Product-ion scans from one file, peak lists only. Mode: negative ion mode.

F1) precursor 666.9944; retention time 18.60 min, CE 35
254.856(4), 392.994(5),
430.888(10), 490.961(100),
491.966(9), 547.044(14),
548.045(3), 577.949(3),
600.016(15), 621.938(12),
641.066(3)

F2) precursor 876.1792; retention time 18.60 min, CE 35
403.968(43), 404.971(3),
464.041(31), 465.048(20),
640.073(100), 641.076(17),
682.136(3), 700.146(17),
701.149(3), 701.209(13)

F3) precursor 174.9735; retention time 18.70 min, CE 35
130.931(100), 146.997(9)

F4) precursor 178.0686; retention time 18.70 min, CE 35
134.059(100)

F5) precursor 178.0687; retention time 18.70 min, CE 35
134.043(100)

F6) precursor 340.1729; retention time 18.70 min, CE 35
101.034(4), 113.035(22),
116.022(11), 129.031(11),
130.099(6), 133.027(6),
157.029(16), 163.040(6),
175.041(8), 210.097(5),
259.122(21), 260.126(40),
261.102(7), 273.033(15),
273.197(14), 295.017(13),
295.078(25), 297.199(31),
322.160(100), 323.164(10),
325.124(8)

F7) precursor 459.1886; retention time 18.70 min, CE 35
175.038(31), 193.050(4),
283.084(3), 283.142(32),
283.178(3), 328.213(4),
345.184(100), 346.188(15),
368.171(10), 369.174(4),
387.157(6), 399.108(16),
400.111(20), 414.232(7)

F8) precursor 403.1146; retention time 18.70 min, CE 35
345.109(100), 346.112(17)

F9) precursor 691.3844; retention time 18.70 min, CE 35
345.095(100), 346.125(11)

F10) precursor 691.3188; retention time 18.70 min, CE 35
345.154(100), 346.158(10)

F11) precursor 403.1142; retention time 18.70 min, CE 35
345.155(100), 346.158(15),
367.137(6)

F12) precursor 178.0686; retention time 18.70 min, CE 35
134.054(100)

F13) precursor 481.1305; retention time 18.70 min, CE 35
305.100(3), 345.155(9),
413.142(100), 414.146(14)

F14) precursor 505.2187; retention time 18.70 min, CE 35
345.190(100), 346.194(13)

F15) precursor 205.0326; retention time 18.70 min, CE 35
137.038(100), 138.042(5),
177.022(6)

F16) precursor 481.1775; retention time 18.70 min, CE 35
305.132(6), 345.190(10),
367.174(7), 413.183(100),
414.187(15)

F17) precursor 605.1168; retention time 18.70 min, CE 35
325.904(6), 408.966(5),
429.082(5), 429.119(3),
485.166(100), 486.170(19),
489.961(13), 502.969(7),
507.148(66), 508.151(13),
517.956(5), 531.972(7),
536.762(5), 537.068(3),
538.078(6), 546.959(4),
560.062(4), 569.027(5),
570.013(5)

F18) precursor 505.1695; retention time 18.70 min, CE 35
345.155(100), 346.158(13),
470.020(5)

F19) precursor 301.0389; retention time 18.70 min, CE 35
221.081(100), 222.085(8),
257.176(5)

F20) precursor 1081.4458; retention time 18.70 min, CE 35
345.154(11), 713.299(100),
714.302(18)

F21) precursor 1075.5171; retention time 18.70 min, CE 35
729.323(100), 730.326(22)

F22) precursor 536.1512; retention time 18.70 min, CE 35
191.972(33), 208.976(17),
219.970(35), 221.985(10),
225.981(14), 249.983(38),
262.992(31), 264.972(10),
265.979(14), 277.980(22),
282.085(8), 297.073(10),
303.999(6), 324.099(6),
360.103(44), 361.107(9),
366.004(59), 367.008(6),
397.190(8), 398.106(52),
399.114(100), 402.117(13),
441.056(11), 456.133(8),
474.144(49), 475.148(9),
492.157(11), 518.138(20)

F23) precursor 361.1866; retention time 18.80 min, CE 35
113.037(39), 129.033(5),
157.030(10), 162.040(5),
175.043(28), 185.137(66),
186.141(5), 193.055(21),
231.983(6), 261.997(4),
272.087(9), 281.168(7),
292.987(4), 299.180(52),
300.183(7), 314.921(18),
315.040(13), 317.077(11),
317.192(13), 317.970(7),
343.174(100), 343.210(12),
344.177(12)

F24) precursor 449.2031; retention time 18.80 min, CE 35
155.070(7), 157.014(5),
175.024(16), 177.128(6),
182.958(4), 193.035(46),
237.149(6), 255.160(15),
273.007(7), 273.170(100),
274.173(12), 290.060(5),
333.063(30), 334.068(6),
376.061(8), 387.074(8),
391.048(11), 402.971(20),
406.072(11), 419.138(7),
431.192(75), 432.196(11)

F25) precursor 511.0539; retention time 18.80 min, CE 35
175.024(8), 178.963(8),
232.973(13), 252.964(7),
291.196(14), 294.974(66),
299.889(9), 301.886(7),
322.922(12), 334.133(8),
335.021(100), 335.045(7),
335.090(34), 335.187(14),
336.024(9), 347.082(10),
348.084(14), 390.770(15),
391.103(28), 391.767(12),
442.773(14), 442.832(14),
443.124(29), 443.193(9),
448.170(28), 465.106(14),
476.055(9), 483.797(18)

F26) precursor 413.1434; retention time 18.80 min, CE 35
345.111(100), 346.098(16),
367.079(21)

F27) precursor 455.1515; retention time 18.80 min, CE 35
233.004(14), 235.108(3),
279.102(100), 279.105(20),
280.108(11), 309.073(3),
397.184(5), 397.189(11),
419.173(7)

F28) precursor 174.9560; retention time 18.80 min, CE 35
146.960(100)

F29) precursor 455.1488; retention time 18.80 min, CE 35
170.996(9), 175.038(12),
190.988(5), 233.002(50),
279.100(20), 397.184(100),
398.188(16), 419.168(5)

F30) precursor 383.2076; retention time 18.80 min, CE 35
113.035(14), 131.048(8),
141.001(5), 155.011(4),
163.040(4), 175.042(12),
193.054(100), 194.058(5),
197.026(13), 207.087(4),
207.121(5), 303.117(4),
365.157(3)

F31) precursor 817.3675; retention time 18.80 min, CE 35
361.128(4), 397.191(34),
398.194(6), 419.174(29),
420.178(4), 437.187(7),
465.272(46), 466.276(8),
595.222(17), 596.226(5),
641.319(100), 642.323(34)

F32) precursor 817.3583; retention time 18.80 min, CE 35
373.067(10), 391.167(5),
397.181(97), 398.184(13),
419.164(11), 533.206(7),
553.198(11), 595.212(100),
596.215(19), 641.309(26),
642.313(6)

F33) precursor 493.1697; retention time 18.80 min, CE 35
285.110(17), 286.113(3),
424.816(4), 425.181(20),
426.185(4), 447.163(100),
448.166(16), 458.087(7)

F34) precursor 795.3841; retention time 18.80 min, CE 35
397.190(100), 398.194(16)

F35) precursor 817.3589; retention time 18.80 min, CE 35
397.181(60), 398.185(10),
419.165(26), 420.169(4),
437.177(7), 465.263(41),
466.266(7), 595.213(20),
596.216(5), 641.310(100),
642.313(34)

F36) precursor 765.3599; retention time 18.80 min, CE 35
345.182(33), 346.185(4),
367.166(56), 368.170(6),
397.181(48), 398.185(6),
399.106(8), 441.173(10),
458.124(3), 481.208(13),
501.199(13), 522.122(6),
543.213(100), 544.217(19),
589.311(33), 590.314(8),
729.325(21), 730.329(6)

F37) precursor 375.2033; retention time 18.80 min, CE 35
113.037(11), 175.043(12),
193.055(100), 194.059(5),
199.154(7)

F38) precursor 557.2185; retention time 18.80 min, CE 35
219.051(4), 273.066(4),
335.072(28), 381.170(100),
382.174(15), 397.190(15)

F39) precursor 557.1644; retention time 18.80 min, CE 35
219.027(3), 273.038(4),
335.038(30), 381.131(100),
382.135(14), 397.150(16)

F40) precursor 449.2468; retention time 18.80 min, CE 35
155.088(5), 157.031(6),
175.043(18), 177.147(13),
193.056(58), 193.180(4),
227.960(7), 237.174(5),
255.186(13), 273.035(7),
273.105(5), 273.199(100),
274.202(10), 290.091(7),
333.097(19), 334.082(8),
347.093(4), 348.102(4),
376.099(17), 391.087(20),
392.059(5), 403.012(7),
406.112(12), 419.180(5),
421.099(4), 421.195(5),
431.234(74), 432.238(10)

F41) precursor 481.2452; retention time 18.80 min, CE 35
157.014(4), 175.025(9),
193.035(3), 303.197(9),
305.034(3), 305.070(9),
305.101(100), 305.138(6),
306.104(12), 342.965(5),
345.841(5), 348.030(3),
361.151(5), 373.096(4),
401.061(3), 405.228(7),
413.143(17), 413.217(10),
413.830(9), 421.223(23),
422.228(5), 435.090(13),
463.123(6), 463.233(34),
464.041(54), 464.237(6),
466.972(8)

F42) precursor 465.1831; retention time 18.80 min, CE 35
175.043(6), 289.135(14),
397.189(100), 398.192(15),
419.173(37), 420.176(5)

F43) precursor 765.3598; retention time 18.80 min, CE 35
345.182(37), 346.185(4),
367.166(17), 397.181(10),
543.214(27), 544.217(4),
589.311(100), 590.315(21)

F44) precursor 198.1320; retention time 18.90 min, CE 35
74.031(100), 137.110(11),
155.122(5)

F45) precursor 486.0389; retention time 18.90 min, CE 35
161.917(3), 173.916(3),
176.904(14), 219.923(8),
222.909(4), 227.935(5),
234.910(4), 263.913(27),
264.920(11), 369.192(5),
397.150(23), 427.025(18),
427.996(3), 441.113(5),
450.061(100), 451.067(29),
468.202(7)

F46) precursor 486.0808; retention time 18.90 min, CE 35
148.920(3), 161.929(4),
173.930(5), 176.917(27),
193.922(5), 202.936(4),
219.940(13), 222.927(4),
227.954(8), 234.928(8),
263.934(55), 264.942(19),
370.059(5), 397.184(11),
398.056(3), 427.061(15),
428.033(7), 441.152(5),
450.100(100), 451.105(33)

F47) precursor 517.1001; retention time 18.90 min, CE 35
175.023(8), 178.962(6),
192.941(7), 232.973(13),
252.962(8), 294.972(68),
295.041(5), 341.066(100),
341.195(4), 342.070(8),
355.062(15), 367.062(5),
397.150(60), 398.153(10),
411.052(18), 414.031(5),
421.108(6), 449.148(19),
450.060(9), 453.172(6),
471.074(42), 472.041(4),
472.074(7), 499.080(5)

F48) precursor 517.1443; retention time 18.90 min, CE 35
175.037(4), 178.975(3),
232.992(7), 252.983(4),
294.997(42), 295.065(4),
341.095(100), 342.099(10),
355.091(5), 397.183(29),
398.186(5), 411.086(5),
449.186(4), 471.114(17),
472.117(4)

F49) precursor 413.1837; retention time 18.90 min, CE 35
345.125(100), 346.070(4),
346.091(4), 367.084(21)

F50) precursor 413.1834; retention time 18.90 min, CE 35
345.153(100), 346.069(4),
346.100(5), 367.066(23)

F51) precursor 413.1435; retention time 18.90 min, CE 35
345.094(100), 346.081(18),
367.083(21)
